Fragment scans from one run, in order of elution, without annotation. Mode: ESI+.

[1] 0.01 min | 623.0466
125.9905,5
269.9354,4
289.9434,5
331.9538,7
351.9610,6
393.9706,18
413.9756,11
415.9742,9
455.9850,14
457.9807,7
475.9921,16
477.9873,33
540.0052,100
541.0076,10
558.0179,28

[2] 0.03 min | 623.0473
331.9527,9
351.9592,6
393.9711,18
413.9756,12
415.9734,12
455.9872,17
457.9838,5
475.9911,18
477.9886,33
540.0057,100
541.0081,13
558.0179,30

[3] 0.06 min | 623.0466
331.9523,12
393.9708,19
395.9669,6
413.9786,11
415.9707,16
455.9877,19
457.9854,7
475.9947,19
477.9889,38
540.0056,100
541.0106,10
558.0175,39

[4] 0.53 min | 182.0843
55.9340,2
65.0381,9
77.0377,18
91.0532,100
92.0557,5
95.0476,27
105.0438,13
107.0474,28
109.0642,2
117.0567,4
118.0639,4
119.0480,12
120.0550,2
123.0422,8
136.0746,7

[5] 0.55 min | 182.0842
55.9346,2
56.9424,3
65.0376,9
77.0380,27
91.0529,100
92.0578,5
95.0482,26
103.0530,3
105.0435,14
107.0485,26
109.0628,3
117.0559,5
118.0638,5
119.0477,9
123.0430,3
136.0740,7

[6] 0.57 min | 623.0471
289.9423,5
331.9542,9
333.9487,4
351.9592,7
393.9704,17
413.9752,13
415.9728,10
455.9885,16
457.9825,5
475.9938,21
477.9884,33
478.9860,5
540.0062,100
541.0085,11
558.0175,35
559.0162,4

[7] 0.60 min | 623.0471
331.9526,6
351.9626,8
393.9716,18
413.9776,8
415.9701,13
455.9849,17
457.9800,6
475.9933,18
477.9894,42
478.9847,5
540.0059,100
541.0093,11
558.0159,31

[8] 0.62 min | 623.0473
289.9420,5
331.9529,9
351.9588,6
353.9543,6
393.9691,17
413.9773,11
415.9724,10
455.9866,19
457.9791,6
475.9941,16
477.9874,34
540.0064,100
541.0108,12
558.0162,28

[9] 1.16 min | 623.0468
125.9903,5
331.9554,6
351.9598,6
353.9570,5
393.9713,14
413.9754,13
415.9704,14
455.9860,18
457.9853,5
475.9931,19
477.9884,33
478.9845,6
540.0062,100
541.0074,12
558.0165,27

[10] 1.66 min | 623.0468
289.9406,4
331.9524,9
351.9602,6
393.9724,17
395.9686,5
413.9751,10
415.9740,12
455.9880,20
457.9848,5
475.9939,19
477.9896,33
495.9997,4
540.0060,100
541.0107,15
558.0157,28
559.0192,4

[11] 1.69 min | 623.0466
331.9517,9
351.9596,7
353.9538,5
393.9699,17
395.9685,4
413.9760,12
415.9708,14
455.9875,18
457.9819,6
475.9939,17
477.9895,33
540.0065,100
541.0090,15
558.0164,34

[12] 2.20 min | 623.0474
289.9412,4
331.9531,10
351.9614,5
353.9573,5
393.9699,14
413.9765,12
415.9707,15
455.9870,15
457.9845,6
475.9919,16
477.9898,32
478.9826,5
540.0054,100
541.0112,11
558.0186,33

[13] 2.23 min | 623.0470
289.9426,6
291.9365,6
331.9532,8
351.9611,6
353.9549,4
393.9724,17
413.9774,14
415.9731,11
455.9874,19
457.9803,4
475.9932,18
477.9870,31
540.0068,100
541.0092,13
558.0166,30

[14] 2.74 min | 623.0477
125.9896,5
331.9538,9
351.9581,6
393.9704,19
413.9756,11
415.9732,16
455.9875,14
457.9818,5
475.9952,19
477.9882,43
478.9889,7
540.0062,100
541.0115,12
558.0169,39

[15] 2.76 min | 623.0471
289.9421,6
331.9520,12
351.9629,8
353.9548,7
393.9703,19
395.9646,5
413.9775,9
415.9694,10
455.9896,15
475.9925,17
477.9888,36
478.9927,5
540.0058,100
541.0061,10
558.0150,32

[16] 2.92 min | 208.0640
77.0396,3
79.0551,2
89.0376,19
91.0538,8
92.0475,12
106.0645,7
107.0475,11
116.0482,100
117.0518,9
119.0492,3
120.9522,2
133.0493,5
134.0585,27
144.0426,73
145.0506,3
148.0376,4
162.0530,72
163.0566,6

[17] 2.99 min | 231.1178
103.0523,6
115.0536,6
116.0606,6
118.0647,12
129.0677,7
130.0638,27
142.0647,7
143.0715,100
144.0769,19
146.0585,8
154.0637,16
155.0681,5
156.0809,29
157.0865,14
158.0951,62
159.0990,10
167.0713,17
168.0793,29

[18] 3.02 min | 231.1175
115.0523,11
116.0626,4
117.0595,6
118.0638,16
128.0593,4
130.0640,24
142.0646,6
143.0713,100
144.0773,14
154.0647,14
155.0696,4
156.0787,21
157.0871,13
158.0947,80
159.0983,5
167.0700,13
168.0792,34
169.0827,11

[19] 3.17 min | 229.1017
105.0672,5
115.0538,18
117.0556,17
118.0649,12
128.0512,6
130.0652,19
142.0650,12
143.0712,100
144.0764,16
146.0560,10
154.0624,9
155.0683,7
156.0787,28
158.0954,44
167.0722,13
168.0798,23
169.0868,8
183.0908,25

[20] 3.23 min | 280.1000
80.0494,4
92.0480,42
93.0538,5
107.0596,4
108.0433,55
109.0475,9
120.0790,35
122.0714,5
124.0854,100
125.0887,7
156.0096,62
157.0127,9
186.0322,63
187.0345,9
204.0432,36
205.0473,5
213.1137,18
280.0989,7

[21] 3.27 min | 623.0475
289.9432,6
331.9512,13
351.9606,7
393.9707,15
413.9777,8
415.9718,12
455.9870,22
475.9931,22
477.9891,41
540.0072,100
541.0087,16
558.0171,35

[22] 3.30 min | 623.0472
289.9406,6
331.9499,9
393.9709,20
395.9632,6
413.9766,17
415.9722,13
455.9867,21
475.9928,23
477.9893,45
540.0061,100
541.0073,16
558.0179,34

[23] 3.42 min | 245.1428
67.0547,6
77.0379,6
79.0522,30
81.0692,11
91.0528,31
93.0693,28
105.0685,10
107.0859,7
119.0853,21
121.1002,100
122.1060,14
130.0808,7
131.0843,20
135.1163,16
145.0989,23
147.0818,7
149.0971,15
163.1086,39

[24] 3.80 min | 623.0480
289.9423,5
331.9527,10
351.9599,5
373.9633,4
393.9699,18
413.9764,11
415.9729,13
455.9851,17
457.9812,6
475.9943,24
477.9872,36
540.0061,100
541.0101,11
558.0182,33
559.0239,5

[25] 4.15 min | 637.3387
343.1649,31
344.1732,100
345.1744,19
346.1807,3
468.2446,4
469.2553,20
470.2563,6
510.2280,5
512.2402,14
513.2387,6

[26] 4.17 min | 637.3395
129.1024,3
343.1616,15
344.1724,100
345.1760,27
396.2257,4
426.2744,3
469.2528,15
470.2595,8
512.2360,16
513.2355,5

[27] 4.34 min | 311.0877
65.0382,6
92.0482,50
93.0527,5
108.0433,69
109.0473,5
113.0586,2
125.0583,4
127.0503,5
141.0524,11
154.0593,12
155.0667,4
156.0097,25
156.0757,100
157.0783,6
173.0571,12
218.0221,5
230.0786,5
245.1038,6

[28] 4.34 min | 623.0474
331.9534,7
351.9572,8
393.9695,14
413.9757,13
415.9722,13
455.9877,16
457.9890,5
475.9943,20
477.9897,33
540.0062,100
541.0106,11
558.0176,33

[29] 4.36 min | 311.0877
65.0376,7
92.0485,58
93.0526,6
108.0434,69
125.0581,6
127.0480,7
139.0391,4
141.0519,9
154.0604,17
155.0641,4
156.0100,25
156.0755,100
157.0139,3
157.0756,4
173.0579,11
218.0225,4
230.0816,4
245.1030,5

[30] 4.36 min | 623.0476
287.9458,4
331.9518,11
351.9579,6
393.9699,13
413.9738,13
415.9725,13
455.9882,13
457.9865,7
475.9936,17
477.9882,28
478.9816,5
540.0054,100
541.0062,8
558.0183,30

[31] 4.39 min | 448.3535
100.0733,6
128.0692,18
140.1064,4
147.1155,4
156.0995,3
159.1148,2
161.1279,3
273.2188,3
412.3222,3
428.3175,8
430.3316,100
431.3336,36
432.3411,4

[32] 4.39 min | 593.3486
121.1001,3
177.0854,5
264.0741,3
271.1467,3
329.1481,4
343.1642,58
344.1720,100
345.1810,26
346.1782,5
389.6606,3
451.2510,4
468.2520,15
469.2514,19
470.2614,9
591.3187,5

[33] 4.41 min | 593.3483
285.1593,3
343.1641,47
344.1720,100
345.1747,26
346.1864,3
468.2491,17
469.2554,17
470.2629,12
471.2623,4

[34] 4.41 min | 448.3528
100.0729,5
105.0671,5
126.0890,6
128.0687,16
178.1273,5
273.2167,5
412.3384,9
428.3161,14
430.2094,4
430.3309,100
431.3337,43

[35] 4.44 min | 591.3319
166.0842,3
343.1648,4
344.1719,12
345.1801,46
346.1836,5
470.2646,100
471.2676,12

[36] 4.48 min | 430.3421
128.0693,100
135.0812,23
156.1007,25
161.1305,49
273.2162,26

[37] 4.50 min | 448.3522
100.0746,5
122.0941,2
128.0694,29
129.0722,3
140.1071,2
161.1305,6
255.2084,5
273.2173,4
430.3307,100
431.3342,37
432.3397,4

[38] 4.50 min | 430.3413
121.0630,13
128.0691,100
140.1091,15
161.1300,11
283.1294,10

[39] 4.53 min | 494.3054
90.9754,5
124.9908,5
133.0649,5
133.0974,5
193.0836,5
369.1409,4
396.3262,59
397.3303,22
398.3289,8
414.2797,5
414.3357,100
415.3419,36

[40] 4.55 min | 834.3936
180.1007,100
181.1027,6
305.1863,21
306.1841,8
530.1991,23
531.1974,13
533.2006,4
576.1730,3

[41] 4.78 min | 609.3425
120.0791,5
123.0408,5
136.1106,5
180.1005,100
182.0804,11
266.1405,6
288.1394,6
303.1700,34
304.1801,15
309.1222,7
361.1714,6
484.2461,15
524.8714,6

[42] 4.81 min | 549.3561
177.0532,2
233.0109,3
299.1753,48
300.1818,100
301.1856,26
302.1916,8
423.2479,3
424.2585,31
425.2664,30
426.2736,13
427.2830,4
428.2698,3
547.3338,3

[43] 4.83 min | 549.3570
299.1745,50
300.1818,100
301.1848,28
302.1951,3
424.2551,14
425.2646,19
426.2709,9

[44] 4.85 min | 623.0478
290.9253,5
331.9507,9
351.9615,8
393.9702,17
395.9594,6
413.9768,10
415.9708,13
455.9887,18
457.9813,5
475.9939,20
477.9894,39
540.0059,100
541.0080,12
558.0168,31

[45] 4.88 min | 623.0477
125.9918,5
289.9417,6
331.9524,7
351.9587,7
352.9412,5
393.9712,18
395.9726,5
413.9777,11
415.9696,14
455.9889,16
457.9849,5
475.9911,17
477.9879,38
540.0063,100
541.0049,10
558.0164,30

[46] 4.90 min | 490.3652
121.0631,18
147.1147,6
156.1001,11
161.1308,15
179.1079,10
182.1180,8
215.1806,7
255.2109,19
273.2206,65
274.2299,8
383.2917,25
384.3004,12
412.3229,43
413.3202,13
430.3312,100
431.3361,37
432.3298,8
472.3430,10

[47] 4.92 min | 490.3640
121.0639,12
147.0806,6
156.1014,6
161.0939,6
161.1306,30
165.0910,13
255.2089,26
273.2197,69
274.2236,10
383.2928,24
384.2978,9
412.3194,38
413.3294,9
430.3303,100
431.3363,28
432.3355,7
472.3451,10
473.3396,6

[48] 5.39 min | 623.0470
331.9506,7
351.9605,6
393.9687,18
413.9764,9
415.9693,10
455.9869,16
457.9859,5
475.9915,19
477.9896,40
478.9921,5
540.0064,100
541.0067,12
558.0190,33
559.0228,6

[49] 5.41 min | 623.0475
331.9533,7
351.9608,7
393.9723,15
395.9650,6
413.9773,8
415.9717,13
455.9876,21
457.9859,5
475.9926,25
477.9880,45
478.9933,5
540.0064,100
541.0056,7
558.0189,37
559.0195,6

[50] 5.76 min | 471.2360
82.9452,7
193.0794,7
413.2656,16
414.2663,6
429.2282,9
435.2473,100
436.2505,16
447.2392,14
465.2543,9

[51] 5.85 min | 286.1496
86.0955,5
103.0532,14
112.0761,5
115.0527,67
116.0571,5
117.0654,4
131.0496,11
135.0432,67
136.0462,7
143.0479,61
144.0560,4
155.0621,4
159.0457,14
171.0435,40
173.0557,13
201.0540,100
202.0568,9
203.0566,4

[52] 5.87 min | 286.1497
69.0691,2
103.0532,5
112.0743,3
115.0530,100
116.0564,9
117.0681,5
131.0481,5
135.0426,58
136.0454,5
143.0479,59
144.0514,7
151.0980,7
159.0428,15
171.0426,39
172.0459,5
173.0579,12
201.0530,94
202.0567,10

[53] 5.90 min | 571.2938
143.0490,4
163.0718,4
165.0506,4
181.0830,5
193.0833,4
201.0546,24
202.0570,11
223.0919,4
283.1134,5
286.1433,100
287.1453,30
288.1470,4
413.2479,4
437.2582,4
508.2852,4

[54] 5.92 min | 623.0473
287.9469,4
289.9444,5
331.9548,10
351.9615,5
353.9583,4
393.9705,16
413.9756,6
415.9700,11
455.9874,14
457.9862,5
475.9951,15
477.9898,34
478.9888,4
540.0050,100
541.0070,13
558.0190,26

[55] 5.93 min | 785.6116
309.2571,28
310.2631,12
327.2684,4
337.2525,13
338.2578,6
355.2624,57
356.2653,8
357.2793,8
358.2767,3
373.2739,100
374.2780,36
375.2744,7
391.2823,50
392.2870,16
395.2081,4
435.2415,6
497.2358,3
499.2548,3

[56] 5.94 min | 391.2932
105.0685,22
107.0844,22
119.0840,20
133.1006,20
145.1001,100
147.1154,30
149.1315,34
159.1154,23
161.1311,16
199.1473,37
201.1624,26
213.1629,29
215.1782,27
227.1785,17
309.2566,94
310.2603,22
337.2519,17
355.2621,41

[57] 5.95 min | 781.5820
309.2577,31
310.2598,9
327.2663,4
337.2520,13
338.2556,2
355.2628,69
356.2682,15
357.2728,5
373.2730,100
374.2768,26
375.2803,5
391.2832,54
392.2860,17
393.2887,4

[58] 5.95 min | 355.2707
93.0686,19
95.0849,23
105.0698,23
109.0981,18
121.1000,19
133.1018,18
145.1002,100
146.1031,24
147.1159,33
149.1318,47
159.1166,32
161.1344,26
185.1337,18
187.1457,16
199.1461,38
213.1640,19
215.1799,17
309.2558,73

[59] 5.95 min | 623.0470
125.9911,7
329.9535,5
331.9518,6
393.9699,19
413.9755,12
415.9720,8
455.9871,14
457.9911,5
475.9928,20
477.9889,33
540.0067,100
541.0070,12
558.0171,32

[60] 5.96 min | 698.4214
123.0395,5
209.0776,8
223.0892,3
251.1248,3
289.1036,3
308.1250,54
309.1246,4
311.1364,3
385.0803,3
411.1943,4
413.2656,100
414.2710,22
415.1958,7
415.2796,3
416.1998,3
435.2505,9

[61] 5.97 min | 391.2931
105.0688,17
107.0838,21
119.0840,16
133.0997,24
145.0997,100
147.1154,25
149.1315,32
159.1153,22
185.1309,16
199.1466,39
201.1623,23
213.1626,26
215.1783,29
227.1778,23
309.2566,94
310.2605,20
337.2523,20
355.2614,35

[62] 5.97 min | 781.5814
195.0995,7
259.1626,5
309.2555,22
337.2482,6
355.2636,65
356.2679,17
373.2724,100
374.2751,29
391.2821,66
392.2909,19
413.2662,5
435.2466,5
439.2342,5
497.2204,5

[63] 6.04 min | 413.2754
91.0517,9
141.0900,9
411.2498,100

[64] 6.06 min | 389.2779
105.0683,21
107.0843,34
119.0838,38
133.0999,23
145.1000,71
147.1159,100
157.1005,22
159.1158,28
161.1307,21
185.1313,20
197.1305,30
199.1468,41
211.1472,26
213.1632,33
307.2410,32
325.2515,74
326.2522,15
353.2480,25

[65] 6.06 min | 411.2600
119.0853,100
221.1174,50

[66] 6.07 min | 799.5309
293.1376,3
411.1859,3
411.2508,100
412.2511,41
413.2626,16
414.2623,4
433.2318,3

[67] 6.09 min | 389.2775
105.0694,21
107.0846,36
123.0806,19
133.0993,25
145.0988,66
147.1169,100
157.0983,17
159.1163,30
171.1167,16
197.1327,14
199.1476,36
211.1448,16
213.1640,23
225.1590,13
245.1515,13
307.2409,26
325.2539,44
353.2443,32

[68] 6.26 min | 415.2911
105.0708,31
107.0834,50
119.0826,42
121.0990,46
133.0637,29
135.1143,27
145.0995,24
147.1172,31
149.0922,24
161.1326,32
163.1463,35
215.1792,70
243.2090,24
247.1646,61
357.2784,100
358.2795,49
395.2232,39
413.2330,96

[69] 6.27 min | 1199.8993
415.2812,89
416.2854,17
417.2874,3
433.2933,7
807.5751,100
808.5775,53
809.5827,18
810.5830,3

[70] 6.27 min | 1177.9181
357.2787,86
358.2788,20
359.2846,2
375.2887,45
376.2926,10
393.3038,5
767.5827,15
768.5809,4
785.5921,100
786.5939,44
787.6012,15
788.6011,5

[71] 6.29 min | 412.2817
119.0840,20
121.1041,9
148.1238,10
175.1468,10
179.1365,12
216.1774,15
235.1666,11
261.1820,15
357.2755,100
358.2840,25
397.3223,18

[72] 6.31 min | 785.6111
221.1539,2
229.1903,3
243.2067,3
295.2109,2
337.2566,4
339.2670,11
355.2600,13
356.2654,4
357.2780,100
358.2823,32
373.2722,9
374.2730,6
375.2867,6
376.2959,2

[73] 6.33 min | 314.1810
103.0521,45
112.0731,4
119.0824,5
131.0481,100
132.0497,5
135.0415,6
138.0900,30
141.0679,6
149.0218,4
153.1138,4
161.0609,8
169.0593,4
187.0781,4
253.1369,4

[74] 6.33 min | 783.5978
147.1102,3
175.1487,3
229.1960,3
243.2076,3
321.2551,3
337.2525,10
338.2557,5
339.1384,2
339.2654,11
355.2621,42
356.2720,9
357.2788,100
358.2787,20
359.2807,5
373.2718,21
374.2785,6
375.2947,6
413.2703,3

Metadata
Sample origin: Homo sapiens
Mass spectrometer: maXis
Study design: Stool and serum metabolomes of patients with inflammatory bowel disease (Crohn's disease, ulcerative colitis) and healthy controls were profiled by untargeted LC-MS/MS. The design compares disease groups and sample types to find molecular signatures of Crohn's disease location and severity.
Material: feces
Clinical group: ulcerative colitis
Dataset: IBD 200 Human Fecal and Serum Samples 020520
